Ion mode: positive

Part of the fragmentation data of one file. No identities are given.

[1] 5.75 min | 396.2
201.1: 100%; 363.2: 93%; 216.0: 29%; 217.1: 26%; 362.2: 19%;
348.2: 18%; 160.1: 12%; 188.1: 12%; 233.1: 10%; 304.2: 7%;
307.1: 7%; 57.3: 6%; 147.4: 5%; 181.8: 5%; 74.4: 5%;
255.6: 5%; 75.7: 4%

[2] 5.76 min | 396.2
201.1: 100%; 160.1: 11%; 348.2: 6%; 132.0: 6%; 297.9: 6%;
172.1: 6%; 188.1: 5%; 70.1: 5%; 84.2: 4%

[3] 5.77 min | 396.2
201.1: 100%; 363.2: 67%; 216.0: 48%; 362.2: 13%; 216.0: 11%;
304.2: 10%; 307.1: 10%; 170.2: 9%; 84.8: 8%; 94.3: 8%;
117.7: 8%; 341.7: 8%; 82.7: 8%; 62.0: 7%

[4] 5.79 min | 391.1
391.1: 100%; 216.1: 5%; 171.1: 2%; 170.1: 2%; 173.1: 1%;
199.1: 1%; 158.9: 1%; 118.1: 1%

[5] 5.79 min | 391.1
391.1: 100%; 170.1: 4%; 391.0: 2%; 162.2: 1%; 171.1: 1%;
333.0: 1%; 267.2: 1%; 74.0: 1%

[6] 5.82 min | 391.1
391.1: 100%; 391.0: 2%; 70.1: 2%; 170.1: 1%; 153.2: 1%;
187.2: 1%

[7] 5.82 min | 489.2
216.1: 100%; 348.1: 87%; 216.1: 50%; 194.9: 33%; 96.3: 31%;
262.0: 30%; 85.0: 29%; 63.2: 28%; 68.7: 26%; 87.4: 26%;
266.2: 25%; 89.6: 25%; 117.1: 23%; 55.5: 23%

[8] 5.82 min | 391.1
391.1: 100%; 287.1: 40%; 345.1: 21%; 347.1: 18%; 331.1: 6%;
329.1: 5%; 221.1: 4%; 286.1: 3%; 313.1: 3%; 311.6: 3%;
79.6: 3%; 92.2: 2%; 147.3: 2%; 78.1: 2%

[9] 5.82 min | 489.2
489.2: 100%; 401.1: 31%; 216.1: 12%; 334.1: 9%; 333.1: 3%;
380.2: 2%; 458.7: 2%; 336.1: 2%; 62.4: 2%; 313.7: 2%;
75.1: 2%

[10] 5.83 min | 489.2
380.2: 100%; 348.1: 88%; 105.1: 86%; 65.1: 78%; 106.1: 78%;
101.9: 77%; 94.5: 77%; 87.3: 73%; 57.3: 72%

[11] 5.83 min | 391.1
391.1: 100%; 391.0: 2%; 221.1: 2%; 182.3: 1%; 97.8: 1%;
90.4: 1%; 75.8: 1%; 197.7: 1%

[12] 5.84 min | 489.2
489.2: 100%; 215.3: 30%; 401.1: 29%; 215.3: 23%; 334.1: 11%;
304.3: 10%; 380.2: 9%; 61.7: 8%; 57.2: 7%; 111.8: 7%;
331.3: 6%; 61.2: 6%; 106.2: 6%; 54.8: 6%

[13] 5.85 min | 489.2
216.1: 100%; 257.1: 32%; 100.9: 31%; 350.3: 30%; 62.7: 29%;
61.5: 27%; 50.8: 27%

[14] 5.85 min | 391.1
391.1: 100%; 287.1: 31%; 345.1: 23%; 347.1: 12%; 286.1: 6%;
329.1: 4%; 304.4: 3%; 221.1: 3%; 373.1: 3%; 364.1: 3%;
65.5: 3%; 84.1: 3%; 61.5: 3%; 66.8: 3%; 149.3: 3%;
117.6: 2%; 58.0: 2%; 81.7: 2%; 120.2: 2%

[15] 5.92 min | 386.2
172.1: 100%; 114.1: 50%; 130.1: 44%; 157.1: 27%; 70.1: 19%;
144.1: 18%; 74.1: 16%; 117.1: 11%; 118.1: 9%; 55.1: 6%

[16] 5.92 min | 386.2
172.1: 100%; 114.1: 45%; 386.2: 25%; 198.1: 21%; 267.1: 13%;
74.1: 7%; 144.1: 5%

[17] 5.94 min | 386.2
172.1: 100%; 114.1: 52%; 130.1: 42%; 157.1: 29%; 144.1: 22%;
70.1: 18%; 74.1: 13%; 117.1: 12%; 118.1: 9%; 55.1: 7%

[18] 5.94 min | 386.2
386.2: 100%; 172.1: 24%; 267.1: 23%; 198.1: 22%; 114.1: 15%;
245.2: 3%; 74.1: 2%; 184.0: 2%; 215.1: 1%; 211.1: 1%;
386.3: 1%; 144.1: 1%

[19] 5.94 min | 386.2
172.1: 100%; 114.1: 50%; 386.2: 28%; 198.1: 22%; 267.1: 15%;
74.1: 8%; 144.1: 5%

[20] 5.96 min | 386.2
172.1: 100%; 114.1: 62%; 130.1: 48%; 157.1: 30%; 70.1: 23%;
144.1: 16%; 117.1: 8%; 118.1: 7%; 74.1: 7%; 221.1: 5%

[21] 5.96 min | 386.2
386.2: 100%; 172.1: 23%; 267.1: 22%; 198.1: 20%; 114.1: 14%;
245.2: 3%; 215.1: 2%; 74.1: 2%; 216.1: 2%; 211.1: 1%;
184.0: 1%

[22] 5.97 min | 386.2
172.1: 100%; 114.1: 42%; 386.2: 27%; 198.1: 20%; 267.1: 14%;
74.1: 8%; 144.1: 5%

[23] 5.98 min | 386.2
172.1: 100%; 114.1: 57%; 130.1: 54%; 157.1: 36%; 144.1: 19%;
70.1: 16%; 117.1: 12%; 118.1: 10%; 217.5: 9%; 133.8: 9%;
158.2: 9%; 162.6: 8%; 74.1: 8%; 306.6: 8%; 68.7: 8%;
223.2: 8%; 97.7: 7%; 56.8: 7%; 53.4: 7%

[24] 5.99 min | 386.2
172.1: 100%; 114.1: 43%; 386.2: 31%; 198.1: 20%; 267.1: 14%;
74.1: 6%; 144.1: 5%

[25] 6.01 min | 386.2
172.1: 100%; 114.1: 54%; 157.1: 40%; 221.1: 30%; 124.3: 29%;
88.7: 28%; 74.1: 27%; 130.1: 27%; 110.6: 26%; 72.2: 24%;
212.6: 24%; 51.5: 24%; 119.8: 23%

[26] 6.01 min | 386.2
386.2: 100%; 267.1: 25%; 172.1: 23%; 198.1: 19%; 114.1: 12%;
216.1: 7%; 304.3: 2%; 126.5: 2%; 141.7: 2%; 168.1: 2%;
296.9: 2%; 55.3: 2%; 55.3: 2%

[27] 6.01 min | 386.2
172.1: 100%; 114.1: 35%; 386.2: 17%; 221.1: 14%; 198.1: 14%;
267.1: 11%; 301.4: 10%; 353.8: 9%; 372.9: 8%; 62.8: 8%

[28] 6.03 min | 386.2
172.1: 100%; 114.1: 54%; 221.1: 38%; 366.3: 35%; 140.1: 35%;
105.6: 34%; 257.5: 29%; 85.1: 28%; 81.2: 27%; 72.0: 27%;
75.4: 27%; 68.6: 27%; 82.9: 25%

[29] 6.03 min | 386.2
386.2: 100%; 198.1: 25%; 267.1: 21%; 172.1: 20%; 114.1: 12%;
216.1: 10%; 325.4: 3%; 139.4: 3%; 255.7: 3%; 72.9: 3%;
320.0: 3%; 114.4: 3%; 269.8: 3%

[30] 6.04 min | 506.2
438.2: 100%; 420.2: 21%; 389.1: 5%; 120.2: 4%

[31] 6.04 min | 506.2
420.2: 100%; 279.1: 90%; 192.5: 75%; 324.1: 74%; 399.6: 74%;
103.4: 71%; 95.2: 66%; 115.4: 65%; 64.9: 64%; 97.0: 61%

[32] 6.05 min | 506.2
506.2: 100%; 438.2: 41%; 56.2: 2%; 506.3: 2%; 71.7: 2%;
115.9: 2%; 113.4: 2%; 401.4: 2%; 179.5: 2%

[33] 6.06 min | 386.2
221.1: 100%; 271.5: 84%; 330.9: 78%; 240.0: 76%; 55.4: 75%;
182.9: 75%; 85.7: 74%; 306.5: 72%; 57.6: 70%; 73.3: 66%;
63.0: 61%

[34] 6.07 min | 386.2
386.2: 100%; 267.1: 12%; 172.1: 9%; 198.1: 5%; 114.1: 3%;
130.3: 2%; 212.5: 2%; 76.5: 2%; 272.7: 2%; 136.5: 2%;
132.9: 2%; 63.8: 2%; 111.8: 2%; 104.0: 2%

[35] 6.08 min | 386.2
386.2: 100%; 172.1: 25%; 267.1: 23%; 198.1: 17%; 114.1: 7%;
200.2: 5%; 327.7: 5%; 63.6: 5%; 100.3: 5%; 56.9: 4%;
51.0: 4%

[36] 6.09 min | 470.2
216.1: 100%; 209.9: 20%; 404.5: 17%; 180.4: 17%; 93.5: 17%;
76.2: 16%; 107.4: 16%; 138.7: 16%; 197.6: 16%; 167.3: 15%;
72.0: 15%

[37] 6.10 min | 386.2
215.2: 100%; 386.2: 65%; 172.1: 26%; 304.2: 23%; 114.1: 22%;
151.3: 16%; 247.0: 16%; 129.3: 16%; 63.4: 15%; 165.1: 15%;
64.4: 13%

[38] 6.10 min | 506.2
438.2: 100%; 76.9: 34%; 221.1: 26%; 420.2: 18%; 56.6: 18%;
54.7: 17%; 433.8: 17%; 198.3: 16%; 76.0: 16%; 129.1: 16%;
73.1: 15%; 53.7: 14%

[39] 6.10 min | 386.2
386.2: 100%; 267.1: 14%; 216.1: 14%; 172.1: 7%; 198.1: 5%;
114.1: 4%; 103.2: 3%; 338.5: 3%; 87.8: 3%; 84.5: 3%;
57.2: 3%

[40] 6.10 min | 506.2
506.2: 100%; 438.2: 15%; 76.9: 8%; 221.1: 3%; 416.2: 3%;
134.2: 3%; 57.0: 2%; 122.9: 2%; 70.4: 2%; 302.7: 2%;
56.2: 2%; 56.2: 2%; 81.0: 2%; 101.7: 2%; 75.5: 2%;
52.3: 2%; 84.4: 2%; 52.3: 2%; 58.4: 2%
